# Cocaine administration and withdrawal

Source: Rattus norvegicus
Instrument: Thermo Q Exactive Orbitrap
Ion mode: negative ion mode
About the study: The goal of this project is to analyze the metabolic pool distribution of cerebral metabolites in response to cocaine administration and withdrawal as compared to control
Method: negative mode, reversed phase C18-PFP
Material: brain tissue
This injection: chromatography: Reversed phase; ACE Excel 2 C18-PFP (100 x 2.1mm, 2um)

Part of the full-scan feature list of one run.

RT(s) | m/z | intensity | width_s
323 | 85.1 | 1.8e4 | 2
323 | 489.4 | 1.8e4 | 5
323 | 664.7 | 1.7e4 | 2
323 | 371.3 | 1.7e4 | 2
323 | 247.2 | 1.6e4 | 3
323 | 321.5 | 1.6e4 | 2
323 | 901.3 | 1.5e4 | 5
323 | 692.1 | 1.5e4 | 5
323 | 748.6 | 1.4e4 | 2
323 | 491.2 | 1.2e4 | 3
323 | 774.9 | 1.1e4 | 4
323 | 141.1 | 9.2e3 | 3
323 | 979.5 | 7.4e3 | 2
324 | 377.0 | 2.4e4 | 4
324 | 625.5 | 2.4e4 | 5
324 | 916.3 | 2.3e4 | 3
324 | 573.5 | 1.7e4 | 3
324 | 654.4 | 1.6e4 | 2
324 | 942.1 | 1.5e4 | 2
324 | 706.7 | 1.3e4 | 2
324 | 361.3 | 1.2e4 | 7
324 | 976.2 | 1.1e4 | 2
324 | 589.3 | 9.4e3 | 5
324 | 860.6 | 3.5e4 | 5
324 | 641.7 | 3.5e4 | 3
324 | 698.6 | 3.4e4 | 3
324 | 920.2 | 3.0e4 | 3
324 | 939.8 | 3.0e4 | 2
324 | 545.1 | 3.0e4 | 2
324 | 415.1 | 2.7e4 | 3
324 | 592.7 | 2.3e4 | 3
324 | 793.1 | 1.7e4 | 3
324 | 394.1 | 1.5e4 | 3
324 | 441.5 | 1.4e4 | 1
324 | 995.5 | 1.4e4 | 2
324 | 550.4 | 1.3e4 | 3
324 | 444.1 | 1.2e4 | 2
324 | 965.1 | 1.1e4 | 3
324 | 313.1 | 3.2e4 | 2
324 | 413.0 | 2.9e4 | 3
324 | 414.2 | 2.5e4 | 2
324 | 334.4 | 2.1e4 | 14
324 | 847.6 | 1.9e4 | 3
324 | 655.0 | 1.8e4 | 2
324 | 667.5 | 1.8e4 | 2
324 | 593.2 | 1.5e4 | 3
324 | 959.4 | 1.5e4 | 1
324 | 978.5 | 1.4e4 | 3
324 | 775.7 | 1.4e4 | 3
324 | 914.7 | 1.4e4 | 3
324 | 365.1 | 1.4e4 | 1
324 | 891.9 | 1.3e4 | 6
324 | 746.5 | 1.3e4 | 3
324 | 976.6 | 9.9e3 | 4
325 | 900.1 | 3.0e4 | 3
325 | 657.9 | 2.7e4 | 2
325 | 397.3 | 2.2e4 | 3
325 | 383.4 | 2.0e4 | 2
325 | 998.9 | 1.5e4 | 2
325 | 404.4 | 1.5e4 | 6
325 | 223.2 | 8.8e3 | 3
325 | 381.2 | 3.6e4 | 1
325 | 770.5 | 2.4e4 | 2
325 | 229.3 | 1.8e4 | 2
325 | 674.8 | 1.6e4 | 3
325 | 936.5 | 1.3e4 | 3
325 | 974.6 | 1.3e4 | 4
325 | 863.5 | 1.2e4 | 2
325 | 615.5 | 1.2e4 | 7
325 | 846.5 | 9.5e3 | 3
325 | 671.9 | 8.9e3 | 3
325 | 173.1 | 8.8e3 | 2
325 | 317.4 | 2.5e4 | 3
325 | 995.4 | 2.2e4 | 2
325 | 366.5 | 2.2e4 | 11
325 | 745.5 | 1.6e4 | 4
325 | 724.5 | 8.6e3 | 3
325 | 952.4 | 7.8e3 | 3
326 | 811.6 | 3.6e4 | 5
326 | 945.4 | 2.8e4 | 2
326 | 581.3 | 2.5e4 | 3
326 | 405.5 | 2.5e4 | 2
326 | 948.9 | 2.3e4 | 3
326 | 691.6 | 2.1e4 | 3
326 | 501.3 | 2.1e4 | 2
326 | 101.0 | 2.0e4 | 3
326 | 144.9 | 1.8e4 | 3
326 | 907.4 | 1.8e4 | 3
326 | 424.4 | 1.7e4 | 3
326 | 742.2 | 1.5e4 | 2
326 | 977.5 | 1.2e4 | 3
326 | 709.2 | 1.1e4 | 3
326 | 498.9 | 1.0e4 | 3
326 | 456.4 | 5.9e3 | 3
326 | 447.5 | 3.0e4 | 3
326 | 917.3 | 2.7e4 | 5
326 | 89.1 | 2.4e4 | 3
326 | 417.6 | 2.3e4 | 3
326 | 848.6 | 2.3e4 | 3
326 | 975.4 | 2.2e4 | 2
